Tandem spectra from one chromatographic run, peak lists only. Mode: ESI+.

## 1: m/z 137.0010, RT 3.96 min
95.0080 : 100
86.9931 : 65
95.9992 : 61
86.0007 : 29
76.9973 : 24
104.0094 : 17
116.0064 : 17
81.9695 : 13
96.9912 : 12
78.0540 : 10
77.9815 : 10
89.9986 : 7
125.0107 : 6
87.9259 : 5
72.9886 : 5
102.9532 : 5
97.1095 : 3

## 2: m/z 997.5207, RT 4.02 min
445.2388 : 100
427.2276 : 66
251.1071 : 49
197.0584 : 48
177.0529 : 47
401.2141 : 44
463.2493 : 42
253.1217 : 42
159.1161 : 41
185.0588 : 41
281.1177 : 41
263.1057 : 40
333.1476 : 40
173.0577 : 39
131.0845 : 39
301.1244 : 39
351.1593 : 38
269.1183 : 38
375.1939 : 37
119.0859 : 37
315.1386 : 37
133.0998 : 36
237.0903 : 35
211.0719 : 34
159.0453 : 33
225.0903 : 33
359.1633 : 32
151.0381 : 31
195.0807 : 29
211.1441 : 29
93.0722 : 28
215.0697 : 28
97.0647 : 27
95.0831 : 27
161.0592 : 26
279.0986 : 26

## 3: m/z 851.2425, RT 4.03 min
437.1191 : 100
556.3167 : 54
557.3261 : 29
438.1352 : 15
437.1982 : 13
125.0949 : 12
439.1247 : 7
405.7147 : 6
81.0640 : 6
270.0266 : 6
280.1008 : 5
256.0680 : 5
312.2239 : 5
215.1022 : 5
495.2004 : 5
311.0226 : 5
439.2527 : 5
663.3967 : 4
838.2773 : 4
89.0572 : 4
147.1159 : 4
431.1707 : 4
238.1523 : 4
104.0406 : 4
351.2136 : 4
363.0352 : 4
638.3965 : 4
327.0918 : 4
808.9921 : 4
144.1131 : 4
77.9893 : 4
154.1303 : 4
430.1874 : 4
833.5835 : 4
617.3994 : 4
147.0447 : 4

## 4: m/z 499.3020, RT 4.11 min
499.3055 : 100
239.1258 : 77
121.1006 : 66
153.0916 : 29
240.1314 : 19
182.0898 : 15
105.0704 : 15
167.0695 : 12
133.1012 : 11
305.1682 : 10
171.1177 : 9
181.0841 : 9
159.1202 : 8
133.0793 : 8
83.0105 : 8
154.0958 : 8
119.0852 : 7
111.0818 : 7
183.0995 : 7
209.0854 : 7
123.0799 : 7
361.1990 : 7
187.1467 : 7
184.1243 : 6
275.7634 : 6
191.1002 : 6
95.0850 : 6
185.1319 : 5
139.0780 : 5
209.1397 : 5
175.1464 : 5
110.0715 : 5
165.1284 : 5
379.2199 : 5
179.1074 : 5
361.1574 : 5

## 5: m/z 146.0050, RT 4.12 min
95.0068 : 100
104.0141 : 51
90.9478 : 30
116.9093 : 24
125.9538 : 15
108.9578 : 15
71.9290 : 14
95.9995 : 12
86.0030 : 12
86.9912 : 10

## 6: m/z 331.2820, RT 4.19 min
133.1017 : 100
95.0854 : 93
107.0837 : 81
245.2244 : 81
91.0562 : 76
93.0689 : 60
263.2379 : 58
147.1161 : 56
123.1165 : 55
83.0855 : 54
253.1814 : 53
141.1282 : 52
253.2480 : 51
155.1432 : 49
81.0688 : 46
135.1158 : 42
161.1320 : 34
79.0526 : 34
137.1328 : 31
121.0983 : 30
175.1496 : 27
109.1014 : 26
163.1439 : 26
151.1094 : 23
97.1003 : 19
189.1634 : 19
264.2444 : 16
254.2694 : 16
139.1109 : 15
159.1201 : 15
197.0193 : 14
148.1202 : 14
281.1905 : 13
235.2435 : 12
141.0547 : 12
240.2693 : 12

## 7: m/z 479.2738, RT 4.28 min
479.2789 : 100
139.0372 : 6
161.0215 : 4
419.2566 : 4
97.0651 : 3
420.2637 : 2
359.2594 : 1
461.2870 : 1
433.2604 : 1
437.1146 : 1
239.1390 : 1
175.1656 : 1
105.0418 : 1
79.0549 : 1
265.0615 : 1
380.2744 : 1
259.2446 : 1
179.0322 : 1
96.0908 : 1
306.1531 : 1
141.0314 : 1
401.0052 : 1
125.0904 : 1
346.1889 : 1
331.1198 : 1
79.0199 : 1
430.2864 : 1
107.0827 : 1
287.2070 : 1
122.0571 : 1
164.2021 : 1
140.1141 : 1
225.1091 : 1
149.1336 : 1
462.2733 : 1
129.9916 : 1

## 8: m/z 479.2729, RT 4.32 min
479.2761 : 100
419.2544 : 5
121.0983 : 5
139.0387 : 4
390.7724 : 4
137.1311 : 4
298.0744 : 4
188.1579 : 4
285.0666 : 3
85.0645 : 3
107.0836 : 3
109.1029 : 3
281.8618 : 3
165.0513 : 3
205.1255 : 3
226.1336 : 3
235.0997 : 3
141.0423 : 3
173.0130 : 3
359.1664 : 3
162.0996 : 3
419.1005 : 3
209.9741 : 3
409.7544 : 3
180.0221 : 3
234.2227 : 3
105.0548 : 2
277.8311 : 2
111.0780 : 2
399.2710 : 2
439.2455 : 2
228.1123 : 2
359.6617 : 2
161.0898 : 2
251.1720 : 2
159.1199 : 2

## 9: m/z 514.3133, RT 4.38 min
181.0869 : 100
497.2890 : 54
125.0963 : 31
479.2813 : 24
173.1308 : 23
239.1278 : 22
159.1160 : 19
153.0899 : 18
223.1502 : 17
226.1334 : 17
149.1017 : 17
183.1153 : 16
93.0707 : 14
242.1557 : 14
122.0704 : 13
259.1685 : 13
182.0935 : 13
161.1319 : 13
514.3101 : 13
174.1395 : 12
139.0753 : 11
137.0946 : 11
213.1659 : 11
461.2645 : 11
135.0798 : 10
150.0991 : 9
171.1167 : 9
279.1739 : 9
369.2071 : 9
423.2490 : 9
411.2516 : 9
359.1844 : 9
305.1383 : 9
439.2515 : 9
186.1422 : 8
107.0853 : 8

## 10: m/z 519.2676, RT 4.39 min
519.2726 : 100
320.2390 : 22
130.0643 : 21
144.0803 : 20
399.1769 : 17
502.3416 : 13
298.1536 : 11
204.0774 : 10
310.1553 : 10
334.2546 : 10
479.2806 : 8
135.1169 : 8
95.0862 : 6
149.1306 : 6
107.0855 : 6
137.1304 : 5
321.2373 : 5
261.1137 : 5
196.1129 : 5
260.1024 : 5
396.2289 : 4
156.0790 : 4
205.1913 : 4
121.0999 : 4
283.1676 : 3
133.0876 : 3
210.1250 : 3
191.1799 : 3
215.0879 : 3
311.1497 : 3
252.1783 : 3
299.0896 : 3
81.0615 : 3
159.0931 : 3
239.1398 : 2
177.1600 : 2

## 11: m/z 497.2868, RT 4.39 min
125.0965 : 100
181.0817 : 73
97.0640 : 63
153.0921 : 41
123.0809 : 37
121.1009 : 32
182.0906 : 29
183.1016 : 28
159.1175 : 28
105.0698 : 27
133.0971 : 23
187.1511 : 23
422.2398 : 21
423.2417 : 21
137.0966 : 21
131.0877 : 20
279.1380 : 19
169.0884 : 19
251.1782 : 16
93.0684 : 16
185.1316 : 15
282.1249 : 15
239.1425 : 15
377.1853 : 15
362.2407 : 14
163.0732 : 13
149.0958 : 13
163.1089 : 13
141.0740 : 13
227.1794 : 13
305.1391 : 13
479.2885 : 13
376.1672 : 13
186.0972 : 13
193.1555 : 12
221.1394 : 12

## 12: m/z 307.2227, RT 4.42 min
307.2271 : 100
107.0538 : 13
119.0872 : 11
169.0985 : 9
123.0420 : 9
289.1835 : 8
167.0870 : 8
229.1601 : 7
259.2036 : 7
226.1363 : 7
126.0952 : 7
153.0700 : 6
163.1124 : 6
183.1099 : 6
272.8813 : 5
135.0797 : 5
221.2200 : 5
153.9563 : 5
187.8845 : 5
275.2004 : 5
174.0709 : 4
146.1031 : 4

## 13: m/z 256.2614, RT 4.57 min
256.2623 : 100
133.9597 : 17
88.0727 : 15
79.9494 : 12
157.0701 : 12
149.0070 : 8
134.9575 : 8
152.9717 : 6
160.9768 : 6
83.0492 : 5
195.9572 : 4
110.9557 : 4

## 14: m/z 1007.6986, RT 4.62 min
504.3617 : 100
334.2556 : 38
312.1669 : 33
130.0651 : 28
144.0826 : 16
505.3658 : 16
786.3655 : 13
109.0996 : 13
205.1908 : 11
300.1674 : 10
553.2675 : 9
480.5532 : 7
137.1333 : 7
1007.6918 : 7
149.1335 : 6
562.3900 : 6
286.1531 : 6
457.3727 : 6
86.0992 : 5
210.1273 : 5
313.1799 : 5
504.2921 : 5
124.0729 : 5
252.9121 : 5
256.0676 : 5
323.2436 : 4
347.2227 : 4
620.2480 : 4
261.1546 : 4
82.0725 : 4
359.1172 : 4
273.1597 : 4
856.9531 : 4
131.0669 : 4
420.2964 : 4
224.1161 : 4

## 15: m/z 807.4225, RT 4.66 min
415.2101 : 100
416.2133 : 18
285.1826 : 11
313.1749 : 9
269.1872 : 3
314.1796 : 2
303.1926 : 2
417.2161 : 2
125.0202 : 2
286.1862 : 1

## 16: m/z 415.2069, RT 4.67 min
415.2099 : 100
313.1771 : 50
285.1792 : 45
119.0833 : 17
357.0969 : 16
309.0383 : 14
192.0525 : 11
162.1324 : 11
234.1415 : 10
303.1914 : 10
314.1823 : 9
104.0647 : 9
310.9274 : 8
160.9705 : 8
269.1883 : 8
286.1807 : 8
397.1677 : 8
114.0506 : 8
285.1472 : 7
311.8207 : 7
136.0807 : 6
116.9836 : 6
195.1124 : 6
327.0491 : 6
154.9315 : 5
383.2114 : 5
178.0166 : 5
397.2224 : 5
288.0638 : 5
225.1465 : 5
229.0261 : 5
306.3647 : 5
272.2246 : 5
180.9275 : 5
139.1078 : 5
337.2530 : 4

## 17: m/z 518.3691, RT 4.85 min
144.0811 : 100
326.1873 : 74
158.0969 : 48
348.2649 : 43
86.0982 : 21
159.0969 : 18
210.1175 : 18
81.0674 : 15
327.1952 : 14
224.1499 : 13
189.1617 : 12
216.9699 : 10
137.0571 : 10
465.4630 : 10
110.1050 : 10
171.0895 : 10
163.1531 : 10
477.1692 : 9
501.3766 : 9
253.1667 : 9
298.1992 : 9
157.0850 : 9
198.1151 : 9
313.1716 : 9
93.0669 : 9
130.0852 : 8
98.1043 : 8
281.1635 : 8
312.1548 : 8
253.2516 : 8
394.2451 : 8
315.1948 : 8
287.0295 : 8
277.2329 : 7
502.3518 : 7
164.1565 : 7

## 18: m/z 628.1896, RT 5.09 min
355.0703 : 100
225.0414 : 83
299.0598 : 68
223.0621 : 59
371.1016 : 44
285.0089 : 41
91.0571 : 39
359.0251 : 37
300.0607 : 28
356.0727 : 20
224.0647 : 17
281.0539 : 17
303.0226 : 17
73.0415 : 16
445.1138 : 16
429.0974 : 14
297.0844 : 14
372.1003 : 12
226.0387 : 11
149.0451 : 10
266.9938 : 10
341.0211 : 9
283.0259 : 9
287.0153 : 8
239.0949 : 7
430.0827 : 7
447.1315 : 6
268.9821 : 6
310.8787 : 4
298.0846 : 4
227.0140 : 4
207.0305 : 4
357.0817 : 4
375.8286 : 4
125.1033 : 4
359.2674 : 4

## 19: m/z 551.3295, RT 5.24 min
361.1940 : 100
473.3176 : 67
249.0661 : 65
305.1283 : 60
417.2553 : 49
362.1941 : 23
474.3190 : 15
418.2594 : 14
173.0381 : 12
147.1164 : 11
306.1299 : 6
494.5594 : 5
307.1088 : 5
298.3481 : 5
251.0457 : 4
250.0734 : 4
363.1725 : 3
551.3304 : 3
475.3296 : 3
115.9588 : 3
363.0497 : 3
361.2638 : 3
382.1414 : 2
473.2345 : 2
135.0788 : 2
471.3687 : 2
361.1073 : 2
417.1993 : 2
282.2785 : 2
471.2360 : 2
85.1004 : 2
362.3450 : 2
155.0584 : 2
474.3631 : 2
208.8775 : 2
80.9441 : 1

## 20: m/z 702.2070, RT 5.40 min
355.0699 : 100
299.0613 : 80
223.0634 : 66
285.0104 : 63
225.0397 : 62
371.1010 : 43
429.0891 : 40
359.0282 : 31
91.0572 : 28
297.0840 : 28
167.0555 : 27
445.1176 : 26
300.0695 : 26
360.0266 : 22
356.0602 : 14
373.0886 : 12
372.1078 : 12
446.1240 : 12
239.1015 : 11
431.0855 : 11
281.0549 : 11
226.0430 : 10
429.0505 : 10
73.0451 : 10
227.0447 : 9
149.0461 : 8
268.0016 : 8
286.0098 : 8
283.0362 : 7
71.0130 : 7
221.0857 : 7
276.1656 : 7
266.9991 : 6
341.0171 : 6
608.8851 : 6
430.0883 : 6

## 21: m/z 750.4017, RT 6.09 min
709.3837 : 100
710.3877 : 32
711.3808 : 26
693.3539 : 10
694.3538 : 4
712.3859 : 4
695.3496 : 3
653.3193 : 3
331.1451 : 2
387.2082 : 2
333.0627 : 2
269.0920 : 2
487.1901 : 2
471.1497 : 2
711.3135 : 1
709.2205 : 1
473.1571 : 1
271.0833 : 1
489.1649 : 1
637.2897 : 1
317.0362 : 1
147.1133 : 1

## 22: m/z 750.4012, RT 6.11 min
709.3834 : 100
711.3833 : 32
710.3873 : 29
693.3523 : 14
694.3541 : 5
695.3607 : 4
387.2086 : 3
487.1799 : 3
712.3892 : 3
333.0666 : 3
331.1430 : 2
653.3264 : 2
269.0941 : 2
471.1471 : 2
147.1168 : 2
677.3254 : 2
696.3567 : 1
637.2792 : 1
488.1818 : 1
271.0804 : 1
219.0971 : 1
631.4298 : 1
521.2247 : 1
523.2112 : 1
447.1538 : 1
709.2314 : 1
505.1911 : 1
255.1167 : 1
489.1849 : 1

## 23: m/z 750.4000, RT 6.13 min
709.3829 : 100
711.3832 : 33
710.3854 : 33
693.3501 : 14
694.3482 : 7
695.3510 : 5
387.2058 : 5
712.3777 : 4
653.3220 : 4
331.1447 : 3
487.1815 : 2
637.3032 : 2
488.1796 : 2
333.0705 : 2
147.1198 : 2
696.3634 : 2
677.3035 : 2
219.0944 : 1
471.1477 : 1
631.4490 : 1
269.0972 : 1
431.1223 : 1
521.2175 : 1
710.2982 : 1

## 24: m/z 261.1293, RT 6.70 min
261.1312 : 100
79.0198 : 11
154.9457 : 11
170.9952 : 10
194.0136 : 9
156.9606 : 7
116.9688 : 6
122.9189 : 5
115.9639 : 4
160.1163 : 4
175.9990 : 4
81.0181 : 4
152.9463 : 4
190.9878 : 4
155.9534 : 4
142.9530 : 3
95.9505 : 3
160.0933 : 3
106.9268 : 3
134.9257 : 3
145.0663 : 3
132.0498 : 3
213.0235 : 3
91.9040 : 3
214.9440 : 3
130.9212 : 3
205.1218 : 3
189.0071 : 3
110.9596 : 2
126.9714 : 2
172.9571 : 2
246.9059 : 2
179.1120 : 2
107.0732 : 2
158.9406 : 2
178.9847 : 2

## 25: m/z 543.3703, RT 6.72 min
180.9471 : 100
234.9926 : 24
182.9411 : 23
220.9826 : 22
329.1061 : 22
162.9361 : 20
233.0129 : 19
403.1549 : 18
152.9547 : 17
509.1564 : 17
134.9407 : 12
208.9819 : 12
230.9972 : 10
511.1534 : 10
216.9827 : 9
459.2872 : 9
154.9460 : 9
219.0040 : 9
222.9902 : 8
287.0598 : 8
165.9534 : 7
261.0460 : 7
245.0131 : 7
382.2335 : 7
181.9508 : 7
178.9301 : 6
421.1624 : 6
148.9445 : 6
200.9548 : 5
210.9716 : 5
234.9566 : 5
198.9510 : 5
197.0900 : 5
212.9862 : 5
188.9527 : 5
154.9772 : 5

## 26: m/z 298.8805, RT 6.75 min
152.9523 : 100
162.9981 : 53
184.8929 : 34
155.9890 : 31
137.9295 : 28
170.9641 : 27
270.8860 : 27
231.0634 : 21
194.8772 : 18
181.9748 : 17
152.9258 : 16
140.9461 : 15
151.0039 : 14
210.8719 : 14
209.9105 : 13
162.9393 : 13
290.8371 : 12
156.9492 : 11
252.8851 : 11
280.8698 : 11
170.9995 : 10
157.9357 : 9
158.9314 : 9
186.8577 : 9
225.8447 : 9
122.9404 : 9
238.8629 : 9
123.9150 : 6
192.8750 : 6
190.9359 : 5

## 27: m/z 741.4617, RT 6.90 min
663.4550 : 100
495.2659 : 90
607.3929 : 61
439.2033 : 57
551.3287 : 45
383.1410 : 37
664.4579 : 34
496.2702 : 22
608.3940 : 18
552.3332 : 16
327.0780 : 15
440.2057 : 11
384.1430 : 8
251.0457 : 7
665.4635 : 6
147.1158 : 6
307.1075 : 6
685.4373 : 5
363.1761 : 5
553.3297 : 3
328.0788 : 3
497.2663 : 3
609.4036 : 2
441.2105 : 2
495.1665 : 2
663.3414 : 2
741.4684 : 1
439.1069 : 1
607.2853 : 1

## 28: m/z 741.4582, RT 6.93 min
439.1959 : 100
663.4416 : 99
495.2608 : 84
607.3826 : 63
664.4476 : 41
383.1337 : 38
551.3196 : 38
496.2604 : 29
608.3888 : 26
440.1987 : 16
552.3204 : 13
327.0680 : 11
251.0427 : 10
384.1365 : 10
665.4538 : 6
609.3967 : 6
685.4055 : 6
328.0669 : 4
307.1010 : 4
345.1517 : 4
497.2534 : 4
441.2007 : 4
383.0657 : 4
158.9580 : 4
252.0465 : 3
607.2888 : 3
147.1138 : 3
553.3201 : 3
385.1379 : 3
551.1936 : 3
701.0220 : 3
657.9948 : 3
665.9367 : 2
475.0536 : 2
216.9191 : 2
468.9894 : 2

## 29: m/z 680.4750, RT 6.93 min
495.2586 : 100
663.4453 : 100
439.1951 : 62
551.3177 : 58
383.1352 : 52
607.3767 : 51
664.4430 : 37
496.2656 : 24
327.0664 : 20
608.3840 : 17
384.1392 : 15
552.3306 : 13
440.1960 : 13
90.9749 : 11
147.1124 : 10
162.9962 : 6
665.4567 : 4
441.2010 : 4
665.4169 : 4
363.1712 : 4
495.1416 : 4
439.1047 : 4
663.7124 : 3
307.1041 : 3
173.0680 : 3
184.8836 : 3
109.1001 : 3
547.0069 : 3
400.3011 : 3
107.9688 : 3
161.1289 : 3
310.9180 : 3
339.1523 : 3
286.8301 : 3
268.0144 : 2
609.3340 : 2

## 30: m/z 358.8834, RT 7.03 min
153.9603 : 100
270.8865 : 86
298.8852 : 86
280.8690 : 48
155.9556 : 36
185.9482 : 33
288.8965 : 30
170.9628 : 26
272.8830 : 20
137.9314 : 19
152.9581 : 17
224.8852 : 17
254.8906 : 16
210.8623 : 16
236.8871 : 15
93.9556 : 14
246.9088 : 14
273.9122 : 12
144.9256 : 12
102.9144 : 12
211.8718 : 11
156.9050 : 11
316.8932 : 10
156.9486 : 10
223.8970 : 10
258.8998 : 10
282.8745 : 10
143.9190 : 9
192.8726 : 9
166.9436 : 9
300.8790 : 9
219.9042 : 9
252.8732 : 9
108.9791 : 8
122.9393 : 8
117.9599 : 8

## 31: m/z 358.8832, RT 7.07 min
298.8849 : 100
270.8861 : 97
153.9575 : 54
280.8715 : 52
152.9528 : 43
170.9627 : 36
288.9026 : 35
137.9261 : 33
254.8885 : 21
272.8877 : 20
225.8497 : 19
316.8925 : 17
155.9568 : 16
187.9295 : 14
154.9486 : 13
93.9538 : 12
223.0915 : 11
108.9231 : 11
252.8678 : 10
137.0420 : 10
176.9762 : 10
220.8781 : 10
192.8607 : 9
185.0427 : 9
222.8660 : 9
124.0871 : 9
168.9381 : 8
238.8613 : 8
170.8683 : 8
221.8767 : 8
156.9470 : 8
163.9530 : 8
163.9963 : 7
283.8622 : 7
178.8777 : 7
225.0667 : 7

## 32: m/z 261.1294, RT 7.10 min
261.1319 : 100
156.9614 : 15
170.9955 : 13
180.9905 : 7
154.9460 : 5
172.9512 : 5
79.0497 : 4
116.9765 : 4
174.0648 : 3
164.9304 : 3
134.9352 : 3
108.0771 : 3
133.9760 : 3
162.9422 : 3
124.9377 : 3
122.0670 : 3
182.9862 : 3
228.8087 : 3
233.8981 : 3
141.9264 : 3
215.8911 : 3
202.0536 : 3
237.9955 : 3
194.0139 : 3
166.9617 : 3
168.9353 : 3
175.9977 : 2
171.9962 : 2
158.9403 : 2
123.0416 : 2
152.9837 : 2
79.0151 : 2
122.9170 : 2
162.0876 : 2
95.0458 : 2
245.1437 : 2

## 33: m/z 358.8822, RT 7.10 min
298.8831 : 100
153.9573 : 86
170.9607 : 63
280.8762 : 57
270.8834 : 55
288.8991 : 49
152.9514 : 48
252.8763 : 41
254.8920 : 35
240.8775 : 21
316.8907 : 20
154.9710 : 16
154.9436 : 15
184.9797 : 14
212.9019 : 14
231.9208 : 14
137.9253 : 13
299.8876 : 12
300.8850 : 12
225.8315 : 11
156.9464 : 10
140.9517 : 10
185.9499 : 10
213.9110 : 10
271.8723 : 10
201.9386 : 10
272.8820 : 9
298.3407 : 9
139.9218 : 9
228.8913 : 8
290.8817 : 8
160.8870 : 8
224.8833 : 8
253.8741 : 8
300.8304 : 8
172.1167 : 8

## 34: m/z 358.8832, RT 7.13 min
298.8820 : 100
170.9593 : 41
152.9493 : 27
153.9582 : 26
270.8816 : 22
288.8929 : 21
122.9408 : 19
316.8884 : 19
105.9553 : 18
280.8628 : 18
163.9548 : 14
166.9398 : 13
93.9548 : 12
271.1257 : 12
252.8854 : 11
299.8853 : 11
222.8746 : 11
206.0707 : 9
193.8831 : 8
229.9006 : 8
204.8714 : 7
349.8648 : 7
286.8837 : 7
316.8594 : 6
107.9680 : 6
220.8724 : 6
289.8964 : 6
242.8867 : 6
207.8511 : 6
75.9421 : 5
184.2098 : 5
224.9019 : 5
300.8663 : 5
291.1163 : 5
137.9111 : 5
246.9024 : 5

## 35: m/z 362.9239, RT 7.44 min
90.9757 : 100
158.9645 : 76
226.9518 : 44
316.8929 : 18
300.8825 : 16
252.8724 : 16
270.8798 : 16
298.8818 : 12
289.0673 : 12
340.0259 : 11
156.9449 : 9
295.0874 : 9
280.0234 : 8
208.8555 : 8
168.9366 : 8
157.9328 : 7
91.1124 : 7
299.8826 : 7
231.8938 : 7
157.9516 : 7
298.8245 : 7
211.8848 : 7
325.0103 : 6
105.0326 : 6
309.9677 : 6
228.8349 : 6
172.9394 : 5
280.8666 : 5
229.8978 : 5
274.8699 : 5
302.8695 : 5
284.8637 : 5
193.8830 : 4
272.1949 : 4
194.8423 : 4
288.8943 : 4

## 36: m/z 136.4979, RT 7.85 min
95.0087 : 100
95.9982 : 73
86.9929 : 51
104.0139 : 41
77.9870 : 31
86.0027 : 14
116.0063 : 11
76.9964 : 9
86.9667 : 4
87.9283 : 3
108.0106 : 3
87.9978 : 3
99.0034 : 3
79.0196 : 3
107.9930 : 3
72.9388 : 2
94.9498 : 2
93.9538 : 2
76.9570 : 2
89.9895 : 2
90.9511 : 2
95.1105 : 2
106.9995 : 1
100.9870 : 1
116.9961 : 1
87.9061 : 1
89.9246 : 1
91.9758 : 1
88.0446 : 1
87.0867 : 1
100.1343 : 1

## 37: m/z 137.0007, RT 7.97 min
95.0083 : 100
95.9979 : 88
86.9921 : 76
104.0139 : 52
86.0024 : 43
116.0049 : 24
77.9868 : 20
125.0110 : 10
97.0018 : 5
102.9530 : 5
116.9942 : 4
99.0039 : 4
108.0101 : 4
87.9941 : 3
107.0009 : 3
90.9481 : 3
97.9955 : 3
78.9812 : 2
87.0911 : 2
109.9926 : 2
74.0057 : 2
77.0069 : 2
115.9687 : 2
134.9212 : 2
87.9279 : 2
99.9977 : 2
120.9630 : 2
87.8816 : 2
77.1039 : 2
74.9784 : 1
77.9607 : 1
106.0169 : 1
72.9415 : 1

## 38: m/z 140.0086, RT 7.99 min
99.0040 : 100
97.0074 : 73
124.9640 : 60
78.9974 : 38
80.9911 : 25
107.9653 : 25
108.9927 : 24
125.9681 : 22
79.0222 : 19
106.9553 : 18
122.9676 : 16
105.9710 : 14
110.9988 : 13
110.0090 : 12
127.9519 : 12
118.0162 : 11
120.9874 : 11
109.9766 : 10
119.0127 : 9
78.9576 : 9
104.9668 : 8
117.0143 : 8
98.9768 : 8
119.9859 : 8
95.9989 : 8
102.9769 : 7
97.9816 : 7
124.9981 : 7
93.9786 : 7
94.9739 : 6
101.9925 : 6

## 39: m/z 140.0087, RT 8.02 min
97.0066 : 100
99.0028 : 99
78.9951 : 33
124.9649 : 30
80.9900 : 17
118.9927 : 16
119.0130 : 14
117.0105 : 14
89.9866 : 11
90.9857 : 11
101.9923 : 10
91.9869 : 10
95.0494 : 8
107.9864 : 8
79.0185 : 8
88.9918 : 8
125.9721 : 8
97.9959 : 7
124.9997 : 7
86.9901 : 7
88.9620 : 7
93.9834 : 6
87.9928 : 6
116.9667 : 6
111.0090 : 6
101.0019 : 6
135.9538 : 5
106.9643 : 5
128.9874 : 5
104.9599 : 5
95.0069 : 5
126.9998 : 5
93.9439 : 5
125.9569 : 4

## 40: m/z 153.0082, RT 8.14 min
97.0072 : 100
78.9957 : 47
90.9453 : 35
141.0172 : 29
140.9792 : 20
110.0184 : 20
118.0154 : 20
79.0193 : 19
101.0134 : 19
104.9947 : 15
141.9856 : 13
72.9352 : 12
123.0068 : 11
109.0094 : 11
122.9695 : 10
106.9753 : 10
138.9974 : 8
108.9563 : 8
70.9568 : 8
87.9042 : 7
108.9877 : 7
88.9905 : 7
120.9420 : 6
134.9189 : 6
126.9978 : 6
118.9878 : 5
117.9187 : 5
104.9600 : 5
105.9145 : 5
100.9433 : 4
150.9494 : 4
134.9561 : 4
137.9248 : 4
116.9971 : 4
90.9801 : 4
135.9282 : 3

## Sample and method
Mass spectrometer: Maxis II HD Bruker q-TOF
Run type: standard
Study: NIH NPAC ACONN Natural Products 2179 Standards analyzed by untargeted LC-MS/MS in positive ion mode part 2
